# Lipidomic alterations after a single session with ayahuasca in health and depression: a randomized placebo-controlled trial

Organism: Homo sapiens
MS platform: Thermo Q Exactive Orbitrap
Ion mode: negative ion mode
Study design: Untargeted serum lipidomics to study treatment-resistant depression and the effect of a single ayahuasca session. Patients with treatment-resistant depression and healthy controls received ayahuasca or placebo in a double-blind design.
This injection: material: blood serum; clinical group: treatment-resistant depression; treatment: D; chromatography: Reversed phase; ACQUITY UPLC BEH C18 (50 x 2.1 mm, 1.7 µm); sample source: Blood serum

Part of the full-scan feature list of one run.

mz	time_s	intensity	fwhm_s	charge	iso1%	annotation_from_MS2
616.326	542	5.1e6	92	1	42
555.303	542	2.8e6	94	-	-
445.258	542	7.5e5	39	-	-
887.565	542	7.2e5	6	1	50
451.292	543	2.0e7	68	1	28
493.338	543	5.7e6	112	-	-
564.344	543	1.8e6	4	1	31
601.308	543	1.1e6	99	-	-
585.331	552	7.4e5	45	-	-
864.576	555	1.3e6	16	1	53	PC 38:6, C46H80NO8P [M+CH3COO]-
141.017	564	4.2e7	18	-	-
615.324	564	1.1e7	96	-	-
496.313	564	1.1e6	102	-	-
618.324	564	7.8e5	89	-	-
167.932	581	1.6e6	79	-	-
146.966	586	1.1e7	57	-	-
643.555	600	9.8e5	10	1	39
667.600	601	3.5e6	15	1	48
670.574	601	1.9e6	9	1	40
582.378	601	3.1e6	12	1	32	LPC 18:0, C26H54NO7P [M+CH3COO]-
840.576	604	2.0e6	25	1	52
669.296	606	2.6e6	6	1	43
585.329	607	1.1e6	6	1	43
549.525	607	6.6e5	27	1	38
511.331	607	6.6e5	18	-	-
618.299	608	5.7e6	6	1	48
591.280	608	5.0e6	6	1	51
639.265	608	1.1e6	5	1	46
801.264	608	7.8e5	7	-	-
507.354	608	2.1e7	16	1	34
317.037	608	1.9e6	25	1	23
377.058	608	8.9e5	26	1	29
228.040	610	6.0e5	81	-	-
483.310	611	1.5e6	34	1	31
510.329	611	2.0e6	54	-	-
367.358	615	8.2e5	14	1	25
353.014	618	6.7e5	69	-	-
390.313	621	1.7e6	73	-	-
292.892	622	2.2e6	42	-	-
137.027	622	6.8e5	11	-	-
997.829	623	1.2e6	6	1	62
173.957	623	8.1e5	44	-	-
292.946	623	6.9e5	42	-	-
141.017	625	6.2e7	47	-	-
254.949	625	1.8e6	45	-	-
400.999	625	8.6e5	53	-	-
941.805	625	8.4e5	7	1	82
965.851	626	2.1e6	6	1	54
591.572	626	1.1e6	13	1	37
968.824	626	7.0e5	6	1	70
541.347	626	6.2e5	33	-	-
741.297	626	9.5e5	12	1	49
232.979	626	7.8e5	42	-	-
370.869	626	6.6e5	33	-	-
660.346	627	8.1e5	10	-	-
543.321	627	7.5e5	22	-	-
868.608	628	6.9e5	31	-	-
232.925	628	6.3e6	45	-	-
675.291	628	7.4e5	39	1	58
543.230	628	6.6e5	26	-	-
561.287	628	6.2e5	37	1	42
293.891	628	6.2e5	26	-	-
288.909	628	6.1e5	38	-	-
539.345	629	1.4e7	32	1	27
523.331	629	8.4e6	33	1	39
591.318	629	2.4e6	26	-	-
542.319	629	2.3e6	23	-	-
444.262	629	2.1e6	45	-	-
208.935	629	2.1e6	45	-	-
543.285	629	1.6e6	35	-	-
478.327	629	1.4e6	30	-	-
233.924	629	1.0e6	39	-	-
633.327	629	9.1e5	11	1	43
615.270	629	8.1e5	21	1	62
765.287	629	7.7e5	28	-	-
687.310	629	7.4e5	35	-	-
234.922	629	7.1e5	32	-	-
452.295	630	2.6e6	40	-	-
657.371	630	2.0e6	19	1	54
519.240	630	1.5e6	31	-	-
434.932	630	8.7e5	47	-	-
513.302	631	1.0e7	23	1	40
202.987	631	4.7e6	57	1	7
270.926	631	1.1e6	49	-	-
537.347	632	1.1e8	32	1	43	C27H53O8S-
540.321	632	1.5e7	27	1	39
519.279	632	2.7e6	61	-	-
284.991	632	1.2e6	50	-	-
286.912	632	1.2e6	40	-	-
406.289	632	8.5e5	34	-	-
381.374	632	8.4e5	15	-	-
597.350	632	7.8e5	19	-	-
451.292	633	8.8e6	44	-	-
477.326	633	3.8e6	32	-	-
236.992	633	2.8e6	62	-	-
592.320	633	1.0e6	26	1	46
412.895	633	9.3e5	37	-	-
366.993	633	8.8e5	48	-	-
330.893	633	7.3e5	43	-	-
521.237	633	6.8e5	22	-	-
453.289	633	6.8e5	39	-	-
465.280	633	6.0e5	45	-	-
310.902	633	2.1e6	36	-	-
336.910	633	8.1e5	45	-	-
250.982	633	6.7e5	39	-	-
141.017	634	6.6e7	9	-	-
441.263	634	1.9e7	47	1	26
154.947	634	4.9e6	50	-	-
314.928	634	2.4e6	41	-	-
352.929	634	2.3e6	52	-	-
254.961	634	1.6e6	50	-	-
434.861	634	8.5e5	38	1	32
374.894	635	1.6e6	38	-	-
414.887	635	9.7e5	41	-	-
216.992	635	6.1e5	39	-	-
390.914	635	6.0e5	40	-	-
187.010	635	6.0e5	50	-	-
127.001	636	2.9e6	54	-	-
566.380	636	9.8e5	23	1	31
210.932	636	8.4e5	45	-	-
220.996	637	2.0e6	108	-	-
215.005	637	2.4e6	67	-	-
352.948	637	6.1e5	26	-	-
141.017	638	6.9e7	103	-	-
223.020	638	3.5e6	102	-	-
374.992	640	4.4e6	103	1	14
565.378	640	2.5e6	30	-	-
747.331	640	1.5e6	22	-	-
396.931	640	1.3e6	48	-	-
673.348	640	9.1e5	20	1	48
520.282	640	8.6e5	46	-	-
687.364	640	9.7e6	21	1	49
627.342	640	3.8e6	19	1	48
690.338	640	3.7e6	20	1	54
663.319	640	3.2e6	22	1	52
605.480	640	2.8e6	5	1	46
741.335	640	1.3e6	18	1	63
465.467	640	7.6e5	13	-	-
723.286	640	7.0e5	17	-	-
634.623	641	6.9e5	12	-	-
456.995	642	2.1e6	119	-	-
762.508	642	1.5e6	6	1	50
748.332	642	7.4e5	25	-	-
274.972	643	1.5e6	51	-	-
633.619	643	1.3e6	12	-	-
300.009	644	1.3e6	114	-	-
217.039	644	1.0e6	80	-	-
395.389	644	9.7e5	9	1	35
358.946	644	7.0e5	50	-	-
651.521	645	1.1e6	6	1	53
318.995	645	8.5e5	47	-	-
305.023	645	2.5e6	106	-	-
837.327	646	6.3e5	16	1	67
677.536	647	1.1e6	6	1	55
418.913	650	7.8e5	44	-	-
381.009	650	5.5e6	128	1	14
219.007	650	1.1e6	91	-	-
818.592	650	8.6e5	39	-	-
627.520	651	8.4e5	4	1	40
239.060	651	7.6e5	81	-	-
137.027	652	8.5e5	26	-	-
738.508	652	1.5e6	7	1	36	PE 36:4, C41H74NO8P [M-H]-
653.536	652	1.4e6	5	1	38
609.386	652	1.1e6	19	-	-
679.552	653	1.4e6	5	1	44
675.666	653	1.4e6	10	-	-
387.026	653	1.2e6	101	-	-
493.499	653	9.0e5	12	-	-
409.405	654	6.8e5	17	-	-
574.965	654	6.0e5	44	-	-
676.669	656	6.7e5	11	-	-
507.514	657	8.8e5	11	-	-
137.027	657	9.1e5	35	-	-
218.999	657	6.5e5	95	-	-
299.081	658	1.9e6	101	-	-
655.552	659	9.7e5	5	1	40
949.855	659	6.5e5	7	1	87
651.605	660	1.7e6	6	1	36	C40H79N2O4-
683.595	660	1.2e6	7	-	-
706.636	660	6.8e5	6	1	59
627.560	660	6.3e5	5	-	-
379.252	661	7.9e5	69	-	-
423.421	661	7.2e5	8	-	-
717.713	662	1.1e6	11	1	74
682.592	662	6.0e5	5	-	-
746.514	662	1.2e6	9	1	47
535.546	664	1.0e6	9	-	-
463.012	664	2.0e6	113	-	-
136.991	665	1.1e6	121	-	-
714.508	666	9.5e5	8	-	-
913.557	666	7.5e5	13	-	-
197.049	667	1.3e7	138	-	-
389.273	667	1.7e6	6	1	29
773.598	667	8.5e5	6	1	53
749.552	667	7.3e5	5	1	72
549.561	668	1.1e6	11	-	-
759.760	668	9.5e5	11	1	49
936.596	669	8.1e5	15	1	41
795.568	669	6.2e5	12	-	-
853.590	669	1.3e7	15	-	-
